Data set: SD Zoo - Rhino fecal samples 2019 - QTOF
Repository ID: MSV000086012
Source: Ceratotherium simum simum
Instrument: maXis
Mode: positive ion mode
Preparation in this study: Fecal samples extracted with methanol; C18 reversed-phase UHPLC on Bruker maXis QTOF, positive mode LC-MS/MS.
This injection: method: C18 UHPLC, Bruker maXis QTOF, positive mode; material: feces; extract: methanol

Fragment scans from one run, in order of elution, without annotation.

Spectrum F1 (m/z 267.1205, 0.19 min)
126.973 (17), 138.973 (21), 154.968 (25), 162.994 (49), 164.992 (16), 172.978 (25), 182.962 (42), 183.963 (17), 184.961 (21), 190.988 (58), 191.991 (21), 192.987 (20), 200.973 (50), 201.974 (20), 202.971 (21), 218.983 (100), 219.984 (47), 220.982 (46)

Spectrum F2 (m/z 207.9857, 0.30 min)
118.921 (9), 120.954 (41), 136.930 (12), 138.963 (46), 148.960 (36), 154.940 (6), 156.974 (95), 157.976 (14), 158.974 (16), 161.984 (6), 173.968 (9), 174.985 (100), 175.985 (14), 176.984 (15), 179.990 (7), 181.958 (11), 184.970 (12), 202.976 (8)

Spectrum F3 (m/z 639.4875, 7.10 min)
163.072 (7), 195.098 (10), 197.077 (12), 209.080 (16), 251.127 (7), 321.212 (12), 337.205 (7), 339.142 (7), 339.221 (69), 340.224 (11), 343.229 (8), 355.219 (11), 357.231 (100), 358.233 (12), 373.227 (12), 375.242 (39), 376.247 (11), 639.487 (15)

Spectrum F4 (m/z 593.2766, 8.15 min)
123.042 (4), 137.057 (2), 165.089 (2), 181.084 (2), 195.097 (2), 197.078 (4), 209.078 (2), 223.099 (2), 255.121 (4), 460.222 (3), 461.236 (2), 492.251 (2), 505.232 (3), 533.257 (22), 534.258 (9), 591.274 (2), 591.426 (2), 593.276 (100)

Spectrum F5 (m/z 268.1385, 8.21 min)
188.085 (12), 189.090 (17), 195.090 (42), 197.109 (18), 202.099 (62), 203.105 (25), 204.116 (13), 209.107 (56), 210.111 (38), 211.120 (17), 216.097 (40), 217.121 (19), 218.129 (13), 219.137 (11), 223.105 (17), 224.112 (30), 230.114 (14), 238.127 (100)

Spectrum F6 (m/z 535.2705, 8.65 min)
123.042 (13), 137.057 (8), 138.066 (4), 177.091 (5), 181.085 (4), 195.101 (4), 197.082 (6), 205.080 (4), 209.082 (5), 237.109 (6), 255.124 (8), 295.149 (4), 476.260 (5), 507.267 (4), 533.255 (8), 533.364 (4), 533.411 (5), 535.270 (100)

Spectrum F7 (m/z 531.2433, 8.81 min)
123.041 (94), 137.058 (81), 165.053 (35), 179.068 (34), 181.084 (67), 183.061 (42), 195.100 (50), 197.077 (100), 207.097 (41), 209.079 (49), 211.095 (59), 221.114 (46), 237.110 (48), 255.121 (99), 283.116 (36), 295.152 (64), 329.160 (35), 529.421 (74)

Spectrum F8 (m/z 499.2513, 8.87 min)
123.041 (100), 137.056 (23), 165.052 (30), 179.067 (24), 181.084 (43), 193.084 (29), 195.097 (34), 197.078 (47), 209.078 (59), 211.094 (23), 223.094 (59), 237.109 (48), 253.106 (32), 255.120 (46), 267.119 (32), 295.151 (44), 309.167 (33), 497.270 (35)

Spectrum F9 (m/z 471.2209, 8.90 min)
123.042 (100), 137.057 (22), 165.051 (18), 181.084 (46), 193.084 (29), 195.100 (22), 197.080 (33), 207.098 (29), 209.078 (66), 211.095 (28), 223.095 (30), 237.110 (26), 255.120 (31), 267.121 (37), 281.136 (27), 283.114 (22), 469.239 (21), 469.325 (25)

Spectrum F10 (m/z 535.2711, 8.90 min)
123.041 (14), 137.056 (10), 179.068 (6), 181.085 (7), 183.062 (4), 193.083 (5), 195.099 (6), 197.078 (11), 211.093 (9), 237.109 (7), 255.119 (15), 269.134 (5), 271.115 (5), 329.156 (4), 507.280 (4), 533.273 (6), 533.378 (4), 535.272 (100)

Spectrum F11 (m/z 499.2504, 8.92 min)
123.041 (100), 137.058 (26), 163.073 (24), 177.088 (27), 179.066 (32), 179.105 (25), 181.084 (71), 193.084 (27), 195.099 (35), 197.080 (31), 209.078 (49), 221.115 (26), 223.096 (31), 237.109 (47), 251.126 (25), 255.120 (49), 295.150 (23), 497.274 (28)

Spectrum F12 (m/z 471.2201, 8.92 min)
123.042 (92), 137.058 (42), 179.067 (25), 181.084 (76), 193.083 (52), 197.079 (43), 207.100 (43), 209.079 (100), 223.094 (44), 237.107 (42), 255.121 (35), 267.120 (37), 281.136 (26), 283.113 (30), 325.159 (28), 341.149 (27), 469.240 (36), 471.221 (29)

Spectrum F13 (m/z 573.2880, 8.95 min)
121.064 (32), 123.043 (92), 137.058 (60), 165.051 (23), 179.068 (25), 181.083 (100), 195.099 (44), 197.079 (48), 209.081 (28), 211.092 (25), 223.094 (31), 237.108 (60), 255.120 (52), 267.119 (27), 285.279 (32), 329.153 (23), 571.265 (27), 573.287 (27)

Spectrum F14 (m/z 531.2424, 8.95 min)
123.042 (100), 137.057 (44), 179.067 (15), 181.084 (59), 183.062 (16), 193.085 (20), 195.099 (20), 197.079 (47), 209.079 (29), 211.095 (38), 223.095 (18), 237.112 (29), 255.120 (55), 267.119 (28), 269.135 (16), 271.115 (20), 325.162 (16), 529.422 (46)

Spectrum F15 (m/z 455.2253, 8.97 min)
121.063 (36), 123.041 (100), 137.057 (47), 179.069 (20), 179.105 (27), 181.083 (46), 193.085 (25), 195.099 (28), 197.078 (36), 209.079 (51), 221.114 (23), 223.094 (50), 237.109 (32), 255.121 (22), 265.102 (21), 267.119 (46), 295.150 (29), 325.163 (31)

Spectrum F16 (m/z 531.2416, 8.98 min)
123.042 (100), 137.058 (69), 165.053 (21), 179.068 (25), 181.083 (63), 183.061 (22), 193.082 (51), 195.099 (30), 197.078 (53), 209.079 (26), 211.094 (23), 253.104 (27), 255.119 (81), 267.116 (21), 339.178 (23), 529.256 (28), 529.298 (27), 529.425 (57)

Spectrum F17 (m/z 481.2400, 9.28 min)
123.042 (95), 137.056 (33), 163.073 (33), 181.084 (62), 193.084 (32), 195.100 (53), 209.077 (33), 221.114 (35), 223.092 (38), 237.110 (100), 251.124 (48), 267.121 (44), 277.143 (37), 293.137 (34), 295.150 (54), 479.226 (37), 479.257 (47), 481.247 (50)

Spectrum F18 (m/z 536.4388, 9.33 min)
105.072 (57), 107.085 (57), 119.086 (100), 123.043 (100), 133.101 (64), 145.102 (89), 157.102 (82), 159.115 (52), 169.101 (50), 181.081 (84), 185.132 (54), 195.100 (52), 197.078 (54), 211.146 (53), 237.109 (62), 255.121 (92), 267.212 (51), 444.378 (92)

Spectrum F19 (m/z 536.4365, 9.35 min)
105.070 (48), 107.086 (52), 119.086 (63), 121.102 (50), 123.041 (81), 133.101 (64), 137.057 (49), 147.117 (55), 157.101 (64), 159.118 (45), 173.135 (47), 181.082 (45), 185.131 (52), 209.132 (50), 211.146 (45), 255.119 (52), 282.281 (56), 444.373 (100)

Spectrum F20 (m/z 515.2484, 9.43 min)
121.064 (28), 123.042 (100), 137.057 (30), 177.090 (21), 181.085 (54), 183.063 (32), 193.084 (23), 195.098 (59), 197.078 (70), 209.078 (41), 237.112 (35), 251.124 (25), 255.120 (56), 267.118 (30), 325.163 (34), 385.181 (22), 513.269 (27), 515.248 (22)

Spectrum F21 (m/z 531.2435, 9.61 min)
121.063 (21), 123.042 (100), 137.057 (66), 179.066 (29), 181.084 (42), 183.062 (22), 193.083 (25), 195.099 (36), 197.080 (52), 209.079 (21), 211.094 (33), 237.109 (20), 255.122 (48), 267.122 (31), 329.156 (28), 510.486 (20), 529.391 (21), 529.422 (33)

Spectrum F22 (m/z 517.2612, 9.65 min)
121.062 (18), 123.042 (100), 137.057 (56), 179.070 (19), 181.084 (46), 183.062 (25), 193.082 (16), 195.098 (31), 197.078 (58), 209.079 (16), 211.095 (16), 223.093 (19), 237.109 (33), 255.120 (38), 459.418 (16), 515.359 (27), 515.444 (66), 517.257 (24)

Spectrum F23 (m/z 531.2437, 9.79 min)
121.063 (22), 123.041 (98), 137.057 (41), 139.075 (21), 165.052 (24), 181.083 (28), 183.063 (30), 193.083 (19), 195.099 (23), 197.078 (59), 209.079 (38), 211.093 (31), 237.110 (24), 253.103 (18), 255.120 (77), 271.117 (19), 529.263 (27), 529.458 (100)

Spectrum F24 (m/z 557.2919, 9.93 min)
123.042 (100), 137.057 (34), 181.084 (61), 193.083 (30), 195.099 (28), 197.078 (49), 209.077 (44), 223.094 (43), 235.130 (30), 237.111 (49), 239.126 (24), 255.120 (42), 262.254 (26), 295.151 (34), 311.146 (24), 313.163 (35), 367.212 (26), 555.312 (24)

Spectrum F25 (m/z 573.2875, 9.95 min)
121.062 (23), 123.041 (100), 137.058 (64), 139.073 (21), 181.082 (68), 183.062 (31), 193.084 (28), 195.101 (40), 197.080 (75), 209.079 (25), 211.093 (21), 237.110 (48), 251.126 (26), 255.120 (34), 295.151 (29), 311.148 (37), 329.158 (46), 571.309 (27)

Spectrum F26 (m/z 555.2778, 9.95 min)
123.042 (34), 137.058 (12), 181.084 (23), 193.083 (13), 197.078 (22), 209.077 (12), 237.111 (14), 250.253 (14), 251.125 (11), 253.105 (10), 255.122 (10), 262.254 (100), 263.257 (18), 280.264 (26), 295.151 (12), 311.148 (11), 313.162 (10), 553.295 (10)

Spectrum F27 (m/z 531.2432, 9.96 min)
123.042 (65), 137.058 (35), 165.052 (20), 179.069 (24), 181.084 (45), 183.064 (17), 195.099 (16), 197.080 (61), 209.079 (24), 211.094 (30), 223.095 (17), 237.109 (18), 255.120 (46), 271.114 (17), 329.154 (17), 510.490 (22), 529.420 (29), 529.460 (100)

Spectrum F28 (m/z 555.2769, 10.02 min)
121.062 (26), 123.041 (100), 137.058 (44), 165.053 (26), 177.087 (33), 181.084 (81), 193.084 (38), 195.098 (41), 209.079 (38), 223.093 (37), 237.110 (61), 255.119 (42), 262.253 (91), 263.254 (29), 295.152 (35), 311.148 (32), 536.506 (46), 555.277 (32)

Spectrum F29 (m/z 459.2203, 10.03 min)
121.063 (27), 123.041 (100), 123.081 (18), 137.058 (59), 138.064 (17), 165.052 (26), 181.083 (58), 183.063 (49), 193.084 (27), 195.100 (19), 197.079 (42), 209.080 (22), 237.109 (34), 255.120 (85), 267.120 (18), 269.135 (39), 329.156 (29), 457.240 (19)

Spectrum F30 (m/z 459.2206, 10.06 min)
121.062 (22), 123.042 (100), 124.045 (22), 137.057 (72), 165.051 (18), 179.068 (22), 181.084 (38), 183.062 (37), 195.098 (28), 197.077 (40), 209.079 (19), 237.109 (24), 251.124 (19), 255.120 (76), 269.137 (41), 325.162 (24), 329.157 (24), 457.353 (18)
